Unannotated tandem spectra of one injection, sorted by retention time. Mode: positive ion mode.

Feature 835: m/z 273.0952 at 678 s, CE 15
107.083 [715], 115.059 [750], 123.095 [750], 128.046 [562], 132.080 [511], 147.990 [494], 170.094 [562], 198.099 [1000], 229.048 [886], 251.000 [647]

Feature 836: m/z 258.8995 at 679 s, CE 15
111.069 [379], 122.078 [604], 145.076 [396], 148.090 [638], 155.197 [516], 168.804 [569], 190.133 [638], 216.125 [586], 230.086 [569], 242.067 [1000]

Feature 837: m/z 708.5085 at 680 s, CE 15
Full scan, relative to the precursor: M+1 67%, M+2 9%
314.746 [549], 432.292 [625], 495.277 [878], 496.270 [697], 551.313 [567], 551.326 [1000], 552.337 [798], 574.465 [725], 607.395 [549], 663.456 [693]

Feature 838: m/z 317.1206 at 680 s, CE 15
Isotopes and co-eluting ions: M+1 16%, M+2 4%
160.113 [404], 176.056 [711], 184.890 [654], 185.124 [500], 201.026 [289], 232.066 [1000], 247.101 [596], 259.118 [289], 272.117 [289], 317.123 [970]

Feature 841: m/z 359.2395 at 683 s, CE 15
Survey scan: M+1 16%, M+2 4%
102.018 [147], 204.171 [195], 215.131 [161], 229.056 [128], 239.158 [261], 301.816 [152], 303.170 [152], 340.206 [185], 341.348 [176], 359.236 [1000]

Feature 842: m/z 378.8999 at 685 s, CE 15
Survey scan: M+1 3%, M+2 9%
168.961 [271], 212.073 [200], 257.831 [271], 296.057 [200], 303.034 [1000], 331.172 [400], 333.093 [214], 370.683 [229]

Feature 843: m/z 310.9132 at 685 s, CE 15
130.066 [615], 160.112 [654], 168.002 [808], 173.089 [692], 188.079 [577], 201.120 [615], 240.146 [1000], 253.132 [881], 296.847 [1000]

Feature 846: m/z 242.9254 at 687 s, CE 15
123.997 [905], 134.097 [667], 143.085 [1000], 150.113 [595], 166.998 [786], 170.096 [619], 184.917 [976], 185.083 [896], 203.129 [619], 214.110 [786]

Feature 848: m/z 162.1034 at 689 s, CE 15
106.067 [684], 109.078 [368], 120.079 [351], 123.080 [386], 124.076 [1000], 124.086 [346], 137.091 [772], 147.081 [491], 148.060 [579], 162.104 [368]

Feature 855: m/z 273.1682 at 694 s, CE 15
110.879 [398], 121.989 [352], 128.103 [417], 163.945 [352], 167.052 [343], 190.188 [454], 194.091 [537], 194.767 [565], 227.022 [370], 273.169 [1000]

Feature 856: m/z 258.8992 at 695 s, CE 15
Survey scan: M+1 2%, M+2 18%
111.094 [436], 124.926 [527], 136.112 [691], 159.069 [1000], 168.010 [709], 169.106 [545], 170.194 [509], 175.117 [746], 200.094 [527], 200.115 [527]

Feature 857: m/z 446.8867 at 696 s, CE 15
106.951 [333], 109.016 [712], 174.945 [350], 212.143 [1000], 216.841 [318], 232.092 [545], 323.815 [303], 369.298 [439], 375.157 [682], 407.165 [424]

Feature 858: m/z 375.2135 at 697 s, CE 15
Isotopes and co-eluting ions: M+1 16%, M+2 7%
112.894 [458], 183.101 [354], 232.089 [458], 259.200 [396], 275.175 [354], 292.206 [415], 294.277 [1000], 318.169 [396], 330.205 [562], 331.172 [562]

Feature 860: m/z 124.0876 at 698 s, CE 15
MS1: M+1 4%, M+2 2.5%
104.054 [206], 107.011 [170], 124.086 [1000]

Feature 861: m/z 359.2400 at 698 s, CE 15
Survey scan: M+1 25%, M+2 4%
158.085 [46], 177.140 [120], 236.794 [84], 265.047 [52], 320.981 [92], 323.693 [74], 326.970 [56], 339.074 [48], 349.720 [54], 359.239 [1000]

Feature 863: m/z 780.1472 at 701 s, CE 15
112.901 [265], 122.925 [656], 194.234 [307], 239.122 [382], 248.870 [266], 322.990 [258], 356.988 [282], 373.120 [332], 376.010 [249], 780.150 [1000]

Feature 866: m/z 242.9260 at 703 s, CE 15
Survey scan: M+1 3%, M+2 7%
108.065 [714], 124.085 [857], 160.144 [595], 168.052 [1000], 173.113 [738], 202.096 [881], 213.110 [738], 214.126 [690], 218.110 [595], 232.075 [524]

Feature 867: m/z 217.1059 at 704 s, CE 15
106.062 [571], 136.021 [714], 143.076 [873], 145.077 [796], 161.106 [608], 174.104 [592], 175.990 [1000], 176.099 [633], 177.112 [571], 204.084 [551]

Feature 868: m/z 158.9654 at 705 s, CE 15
123.080 [655], 130.077 [517], 145.063 [1000]

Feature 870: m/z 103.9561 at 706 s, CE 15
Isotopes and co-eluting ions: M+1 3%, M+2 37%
100.495 [372], 102.036 [1000]

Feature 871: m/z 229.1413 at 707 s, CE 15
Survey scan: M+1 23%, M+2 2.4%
101.921 [373], 105.033 [388], 106.067 [687], 134.073 [463], 144.083 [791], 162.999 [1000], 163.074 [896], 172.113 [611], 174.127 [537], 229.139 [866]

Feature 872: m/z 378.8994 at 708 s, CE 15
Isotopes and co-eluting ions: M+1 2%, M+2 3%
171.064 [1000], 172.066 [571], 184.115 [833], 196.087 [619], 280.207 [405], 281.154 [357], 302.224 [357], 313.087 [810], 351.153 [810], 359.025 [500]

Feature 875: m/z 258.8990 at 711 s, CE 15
104.964 [365], 126.024 [541], 142.990 [351], 157.161 [351], 171.158 [351], 201.140 [473], 220.099 [1000], 225.061 [378], 226.772 [689], 247.945 [378]

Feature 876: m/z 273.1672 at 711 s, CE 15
117.074 [341], 121.064 [185], 157.063 [274], 160.086 [222], 161.106 [221], 181.925 [237], 217.193 [215], 219.102 [363], 244.169 [207], 273.171 [1000]

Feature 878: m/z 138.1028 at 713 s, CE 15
125.093 [1000]

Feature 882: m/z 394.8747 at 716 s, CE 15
122.923 [727], 124.920 [778], 139.010 [636], 157.054 [576], 231.100 [1000], 239.249 [606], 244.217 [485], 254.872 [727], 328.700 [1000], 340.199 [455]

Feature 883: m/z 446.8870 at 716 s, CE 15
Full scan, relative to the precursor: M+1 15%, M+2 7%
161.017 [917], 208.954 [1000], 242.928 [744], 254.938 [625], 256.101 [625], 296.928 [625], 310.960 [792], 387.331 [917], 403.187 [833], 427.343 [667]

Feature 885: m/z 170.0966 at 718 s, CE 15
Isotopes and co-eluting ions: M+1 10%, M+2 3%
118.891 [272], 125.971 [252], 131.059 [233], 152.064 [922], 154.066 [252], 156.181 [272], 157.989 [252], 165.190 [291], 165.918 [233], 170.099 [1000]

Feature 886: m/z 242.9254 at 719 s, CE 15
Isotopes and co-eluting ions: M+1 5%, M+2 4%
145.078 [410], 158.069 [475], 160.100 [344], 169.077 [459], 171.080 [1000], 187.125 [394], 227.118 [656], 227.155 [377], 229.105 [541], 229.139 [672]

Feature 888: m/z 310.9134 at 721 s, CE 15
104.995 [1000], 142.054 [426], 147.134 [468], 156.060 [724], 158.072 [830], 165.070 [362], 192.092 [511], 201.141 [404], 251.140 [532], 281.100 [489]

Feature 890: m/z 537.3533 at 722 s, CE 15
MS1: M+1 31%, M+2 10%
184.775 [714], 253.113 [701], 257.790 [1000], 281.050 [714], 343.086 [610], 417.777 [753], 426.999 [675], 429.294 [792], 458.431 [818], 508.533 [649]

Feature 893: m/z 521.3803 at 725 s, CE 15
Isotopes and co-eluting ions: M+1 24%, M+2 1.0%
162.128 [535], 233.073 [1000], 242.974 [465], 274.303 [442], 283.044 [395], 283.080 [535], 393.338 [488], 436.411 [442], 449.210 [395], 503.489 [465]

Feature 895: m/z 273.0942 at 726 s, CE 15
104.057 [489], 119.029 [426], 120.970 [479], 146.845 [351], 151.985 [489], 159.091 [468], 185.818 [372], 186.064 [1000], 234.045 [351], 268.739 [479]

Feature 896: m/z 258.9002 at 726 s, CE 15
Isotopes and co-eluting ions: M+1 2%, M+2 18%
110.088 [1000], 132.081 [451], 147.089 [490], 162.102 [451], 170.096 [392], 186.236 [431], 202.124 [392], 216.120 [471], 217.123 [431], 256.856 [549]

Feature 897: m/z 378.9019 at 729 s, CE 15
176.873 [871], 179.056 [1000], 186.099 [903], 194.999 [516], 242.935 [903], 279.137 [484], 293.193 [742], 312.945 [613], 339.157 [613]

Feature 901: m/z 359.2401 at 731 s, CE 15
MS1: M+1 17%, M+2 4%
110.106 [40], 186.963 [54], 219.752 [49], 224.819 [54], 230.096 [56], 254.100 [45], 292.120 [72], 315.206 [63], 316.142 [74], 359.239 [1000]

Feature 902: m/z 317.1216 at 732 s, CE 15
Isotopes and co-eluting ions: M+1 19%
112.111 [1000], 149.058 [333], 181.135 [333], 184.891 [354], 220.170 [458], 230.129 [667], 245.936 [312], 268.076 [354], 272.201 [500], 317.122 [813]

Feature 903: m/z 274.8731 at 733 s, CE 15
123.001 [183], 130.088 [203], 170.029 [248], 183.037 [301], 190.094 [156], 201.046 [1000], 201.054 [254], 203.132 [176], 230.188 [163], 237.087 [196]

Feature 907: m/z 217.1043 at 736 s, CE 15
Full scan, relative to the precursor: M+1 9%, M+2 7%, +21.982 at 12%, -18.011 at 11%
120.082 [765], 137.109 [510], 148.021 [765], 152.115 [745], 163.031 [450], 165.142 [451], 172.112 [1000], 176.049 [667], 187.099 [608], 217.104 [431]

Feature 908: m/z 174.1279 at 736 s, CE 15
132.056 [501], 132.084 [523], 142.082 [545], 143.046 [523], 145.089 [1000], 147.091 [546], 149.085 [751], 151.083 [729], 158.098 [933], 159.091 [569]

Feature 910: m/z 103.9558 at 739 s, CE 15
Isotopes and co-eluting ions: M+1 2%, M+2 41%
102.642 [1000]

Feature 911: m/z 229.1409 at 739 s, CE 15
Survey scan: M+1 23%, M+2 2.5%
107.063 [535], 115.043 [326], 135.057 [431], 139.815 [405], 143.085 [352], 146.083 [326], 148.087 [1000], 162.102 [378], 182.087 [822], 229.141 [561]

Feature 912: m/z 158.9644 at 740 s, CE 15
103.056 [400], 115.054 [440], 120.075 [515], 123.079 [340], 131.074 [1000]

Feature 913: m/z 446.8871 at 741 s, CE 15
174.935 [1000], 176.945 [407], 181.009 [576], 200.931 [373], 247.173 [424], 275.736 [780], 283.100 [339], 314.977 [390], 376.425 [508], 405.280 [813]

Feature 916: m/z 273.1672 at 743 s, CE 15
146.087 [1000], 152.057 [542], 152.064 [559], 166.070 [559], 188.114 [610], 190.127 [763], 201.043 [373], 209.257 [491], 233.936 [525], 273.167 [929]

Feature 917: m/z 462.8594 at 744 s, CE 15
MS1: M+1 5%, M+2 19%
106.952 [750], 122.923 [614], 123.015 [341], 124.925 [588], 186.915 [500], 216.109 [818], 288.842 [591], 319.156 [636], 432.965 [568], 441.655 [1000]

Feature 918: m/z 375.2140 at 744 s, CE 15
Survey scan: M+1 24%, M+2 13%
136.910 [1000], 188.127 [612], 240.305 [469], 280.162 [286], 305.118 [408], 321.163 [571], 345.326 [551], 361.670 [306], 375.214 [306]

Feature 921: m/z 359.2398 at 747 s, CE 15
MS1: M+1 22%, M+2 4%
158.966 [75], 204.137 [75], 228.958 [62], 268.296 [85], 300.202 [55], 325.308 [75], 342.224 [46], 359.241 [1000]

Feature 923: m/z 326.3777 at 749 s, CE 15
138.053 [240], 143.072 [231], 184.111 [139], 189.054 [157], 202.864 [278], 241.149 [259], 281.288 [296], 283.109 [204], 313.119 [139], 326.377 [1000]

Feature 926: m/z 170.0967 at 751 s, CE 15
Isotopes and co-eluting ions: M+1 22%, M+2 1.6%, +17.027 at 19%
116.021 [291], 132.084 [266], 132.962 [282], 133.932 [199], 141.874 [249], 143.061 [449], 152.060 [394], 152.065 [205], 157.089 [252], 170.095 [1000]

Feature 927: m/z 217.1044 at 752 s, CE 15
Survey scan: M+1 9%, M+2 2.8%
107.073 [524], 109.076 [664], 120.082 [685], 129.882 [762], 137.096 [1000], 144.080 [524], 178.090 [619], 189.110 [548], 190.113 [619], 201.047 [567]

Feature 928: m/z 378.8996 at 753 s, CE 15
114.892 [357], 158.099 [488], 197.105 [1000], 244.128 [634], 257.024 [390], 278.135 [366], 320.148 [561], 341.026 [390], 353.208 [366], 354.779 [512]

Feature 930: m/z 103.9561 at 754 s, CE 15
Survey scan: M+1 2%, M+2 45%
100.277 [1000]

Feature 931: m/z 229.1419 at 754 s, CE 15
104.054 [839], 106.067 [460], 112.087 [660], 116.050 [640], 142.022 [1000], 146.098 [420], 147.082 [560], 154.127 [760], 212.057 [780], 229.145 [500]

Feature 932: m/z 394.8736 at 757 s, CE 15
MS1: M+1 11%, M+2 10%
122.922 [1000], 122.927 [644], 211.971 [400], 224.140 [400], 256.263 [550], 284.154 [775], 329.188 [350], 334.172 [375], 358.151 [700]

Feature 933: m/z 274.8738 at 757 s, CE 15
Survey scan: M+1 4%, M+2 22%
135.103 [96], 140.124 [78], 147.091 [99], 162.113 [122], 173.048 [94], 173.053 [82], 176.106 [120], 177.107 [73], 201.046 [1000], 260.181 [144]

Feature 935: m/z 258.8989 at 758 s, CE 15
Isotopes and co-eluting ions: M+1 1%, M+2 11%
103.051 [586], 147.007 [554], 160.086 [554], 160.207 [696], 175.097 [804], 176.141 [1000], 177.011 [589], 184.824 [982], 191.093 [661], 239.760 [571]

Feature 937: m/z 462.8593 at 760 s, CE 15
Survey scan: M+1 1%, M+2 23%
112.896 [172], 122.925 [1000], 124.927 [250], 158.963 [125], 200.865 [113], 328.059 [137], 336.694 [119], 396.755 [190], 402.209 [125], 405.266 [137]

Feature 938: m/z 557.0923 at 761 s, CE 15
200.951 [65], 259.251 [70], 262.884 [55], 282.049 [77], 284.822 [60], 357.731 [58], 459.125 [68], 506.932 [118], 513.323 [68], 557.094 [1000]

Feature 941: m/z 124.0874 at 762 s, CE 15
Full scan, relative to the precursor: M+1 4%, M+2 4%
104.176 [150], 124.088 [1000]

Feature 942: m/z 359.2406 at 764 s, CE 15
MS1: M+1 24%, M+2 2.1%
177.088 [51], 186.104 [115], 244.120 [46], 283.159 [43], 285.184 [38], 293.176 [36], 320.139 [79], 326.961 [84], 333.152 [46], 359.239 [1000]

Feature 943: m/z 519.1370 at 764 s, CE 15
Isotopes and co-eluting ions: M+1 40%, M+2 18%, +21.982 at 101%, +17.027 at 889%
233.816 [400], 248.869 [288], 248.989 [256], 281.050 [1000], 307.135 [256], 309.034 [304], 325.344 [184], 326.958 [280], 327.963 [280], 504.431 [512]

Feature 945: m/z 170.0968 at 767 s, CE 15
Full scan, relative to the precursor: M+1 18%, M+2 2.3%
106.064 [215], 143.078 [338], 143.998 [300], 145.131 [253], 146.083 [346], 153.073 [169], 154.080 [200], 158.101 [377], 166.064 [285], 170.100 [1000]

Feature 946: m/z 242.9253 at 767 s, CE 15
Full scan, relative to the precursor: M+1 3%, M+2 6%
105.046 [366], 129.047 [394], 129.054 [662], 144.080 [408], 145.872 [363], 160.100 [408], 161.096 [1000], 174.099 [408], 213.102 [690], 226.101 [366]

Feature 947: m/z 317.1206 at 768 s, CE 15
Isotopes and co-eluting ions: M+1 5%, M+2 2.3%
160.114 [179], 173.993 [718], 200.077 [245], 247.112 [327], 261.159 [218], 271.117 [155], 272.156 [309], 275.173 [173], 290.192 [200], 317.120 [1000]

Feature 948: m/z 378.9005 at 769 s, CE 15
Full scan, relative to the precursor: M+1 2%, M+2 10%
122.052 [1000], 185.027 [552], 203.068 [483], 217.097 [759], 278.159 [517], 279.081 [689], 322.191 [586]

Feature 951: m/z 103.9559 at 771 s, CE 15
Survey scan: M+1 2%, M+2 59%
100.107 [1000]

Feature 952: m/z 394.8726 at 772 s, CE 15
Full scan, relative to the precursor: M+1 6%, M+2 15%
122.924 [754], 154.068 [231], 250.082 [323], 251.094 [523], 300.275 [1000], 311.153 [261], 336.158 [246], 348.254 [277], 357.145 [323]

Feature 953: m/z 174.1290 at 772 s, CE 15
104.050 [428], 117.057 [490], 119.061 [388], 123.078 [400], 132.081 [877], 134.072 [347], 135.108 [551], 144.075 [388], 161.108 [388], 174.128 [1000]

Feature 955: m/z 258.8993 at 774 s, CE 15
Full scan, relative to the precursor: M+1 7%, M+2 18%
110.030 [941], 126.066 [784], 171.141 [647], 174.131 [1000], 187.174 [745], 199.087 [765], 213.860 [902], 234.814 [784], 244.171 [667], 251.097 [804]

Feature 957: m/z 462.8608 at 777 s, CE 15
139.913 [598], 186.998 [1000], 190.909 [475], 200.864 [375], 200.929 [525], 246.122 [425], 259.018 [525], 310.972 [700]

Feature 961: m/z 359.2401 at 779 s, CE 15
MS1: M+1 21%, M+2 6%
150.102 [130], 183.168 [173], 207.965 [135], 254.117 [154], 260.173 [168], 270.278 [149], 275.975 [154], 323.938 [207], 325.239 [139], 359.237 [1000]

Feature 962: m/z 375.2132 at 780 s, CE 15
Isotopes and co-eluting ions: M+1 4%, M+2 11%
142.077 [385], 165.050 [577], 255.230 [385], 275.166 [558], 290.016 [808], 314.206 [519], 315.206 [500], 335.221 [1000], 338.277 [365], 375.210 [404]

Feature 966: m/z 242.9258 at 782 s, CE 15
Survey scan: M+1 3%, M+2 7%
124.089 [535], 135.105 [586], 140.078 [965], 142.079 [793], 160.114 [569], 171.104 [448], 176.988 [396], 186.094 [1000], 199.047 [569], 230.135 [379]

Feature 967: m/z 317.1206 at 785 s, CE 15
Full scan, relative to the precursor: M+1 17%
132.079 [861], 145.009 [583], 161.064 [583], 184.085 [639], 257.135 [1000], 259.137 [639], 276.161 [583], 277.144 [667], 303.174 [861], 317.122 [702]

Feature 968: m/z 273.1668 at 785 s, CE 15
104.050 [273], 160.078 [178], 161.094 [185], 174.118 [205], 182.098 [233], 185.104 [164], 214.163 [198], 250.742 [205], 256.121 [164], 273.165 [1000]

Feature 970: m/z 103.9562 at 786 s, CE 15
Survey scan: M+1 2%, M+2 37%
100.045 [1000], 100.134 [368], 100.619 [710], 101.193 [395], 101.782 [601]

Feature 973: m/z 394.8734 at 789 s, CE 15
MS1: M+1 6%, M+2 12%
122.926 [431], 124.140 [638], 134.097 [345], 158.922 [310], 189.083 [448], 194.073 [604], 213.113 [466], 215.157 [1000], 218.076 [345], 389.925 [569]

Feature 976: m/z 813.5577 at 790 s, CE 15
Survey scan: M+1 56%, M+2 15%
122.927 [44], 165.881 [74], 384.849 [67], 422.085 [59], 431.941 [54], 513.780 [63], 732.487 [60], 773.860 [64], 786.096 [52], 813.553 [1000]

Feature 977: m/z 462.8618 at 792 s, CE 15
122.923 [1000], 122.927 [521], 124.891 [247], 151.029 [208], 204.060 [229], 236.749 [229], 314.908 [229], 351.175 [229], 366.749 [592], 448.221 [249]

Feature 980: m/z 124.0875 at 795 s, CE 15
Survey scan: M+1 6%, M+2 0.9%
100.871 [224], 102.042 [204], 105.022 [243], 105.996 [359], 109.040 [204], 112.023 [156], 116.013 [302], 117.110 [487], 122.085 [253], 124.087 [1000]

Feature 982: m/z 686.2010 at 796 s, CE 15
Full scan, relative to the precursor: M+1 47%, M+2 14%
147.067 [272], 207.032 [303], 267.000 [386], 341.017 [1000], 342.017 [668], 343.012 [937], 355.070 [283], 430.088 [765], 431.088 [426], 686.206 [481]

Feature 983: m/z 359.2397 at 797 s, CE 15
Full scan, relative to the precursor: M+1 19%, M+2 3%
117.059 [30], 213.079 [39], 224.030 [46], 241.774 [27], 245.123 [62], 287.160 [23], 304.183 [32], 315.187 [66], 326.989 [31], 359.239 [1000]

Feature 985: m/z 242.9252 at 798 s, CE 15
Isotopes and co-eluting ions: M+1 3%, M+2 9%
100.016 [799], 117.129 [487], 120.892 [487], 124.088 [1000], 148.113 [961], 160.954 [699], 166.978 [687], 185.197 [524], 187.124 [487], 189.077 [474]

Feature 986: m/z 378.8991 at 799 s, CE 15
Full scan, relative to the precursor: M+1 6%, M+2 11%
103.951 [812], 170.100 [679], 256.122 [1000], 256.321 [547], 297.109 [490], 319.143 [773], 337.173 [623], 339.150 [679], 339.847 [679], 350.282 [736]

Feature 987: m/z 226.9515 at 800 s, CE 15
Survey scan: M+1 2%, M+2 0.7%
104.049 [330], 124.086 [300], 134.099 [285], 148.086 [1000], 148.092 [649], 159.106 [367], 172.088 [300], 186.106 [367], 213.110 [442], 214.063 [465]

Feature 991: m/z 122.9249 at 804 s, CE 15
107.062 [760], 121.090 [1000]

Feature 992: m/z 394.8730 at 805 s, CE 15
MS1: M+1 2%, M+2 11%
140.897 [559], 140.916 [574], 148.085 [706], 158.891 [1000], 231.132 [574], 253.842 [632], 268.815 [956], 273.738 [574], 296.849 [588], 301.772 [574]

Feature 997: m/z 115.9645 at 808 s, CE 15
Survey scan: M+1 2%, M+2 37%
106.190 [1000]

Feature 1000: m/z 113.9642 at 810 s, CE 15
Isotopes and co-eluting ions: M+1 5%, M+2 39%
103.032 [713], 103.945 [711], 106.919 [536], 109.963 [500], 110.909 [1000]

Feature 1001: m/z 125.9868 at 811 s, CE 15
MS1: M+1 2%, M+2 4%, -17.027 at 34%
123.995 [1000]

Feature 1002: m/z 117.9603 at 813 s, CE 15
118.086 [1000]

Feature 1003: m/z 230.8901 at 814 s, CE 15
116.943 [209], 128.897 [374], 132.906 [363], 149.091 [341], 149.909 [253], 150.915 [1000], 152.907 [374], 172.062 [297], 180.083 [319], 193.051 [297]

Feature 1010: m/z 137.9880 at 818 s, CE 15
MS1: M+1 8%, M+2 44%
100.956 [340], 108.971 [1000], 114.024 [400], 117.088 [457], 117.888 [280], 123.877 [580], 136.072 [420]

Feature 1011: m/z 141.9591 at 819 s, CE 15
100.957 [500], 119.597 [1000]

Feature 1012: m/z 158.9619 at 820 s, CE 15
117.958 [611], 130.974 [428], 137.167 [1000]

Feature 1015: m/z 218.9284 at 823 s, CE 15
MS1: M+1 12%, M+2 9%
107.041 [485], 118.920 [849], 119.946 [470], 133.917 [742], 136.920 [515], 150.024 [711], 172.211 [545], 192.082 [1000], 195.091 [439], 214.842 [712]

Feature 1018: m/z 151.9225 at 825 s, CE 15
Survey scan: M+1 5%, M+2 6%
112.003 [172], 113.965 [1000]

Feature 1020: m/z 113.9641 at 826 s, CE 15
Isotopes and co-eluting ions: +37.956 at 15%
100.482 [436], 101.102 [359], 105.935 [461], 106.866 [1000]

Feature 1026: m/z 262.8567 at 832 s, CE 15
132.905 [369], 133.849 [70], 133.914 [1000], 134.913 [144], 149.903 [137], 150.916 [125], 150.937 [95], 151.922 [657], 156.891 [70], 209.877 [130]

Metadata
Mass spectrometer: Waters SYNAPT G2-S
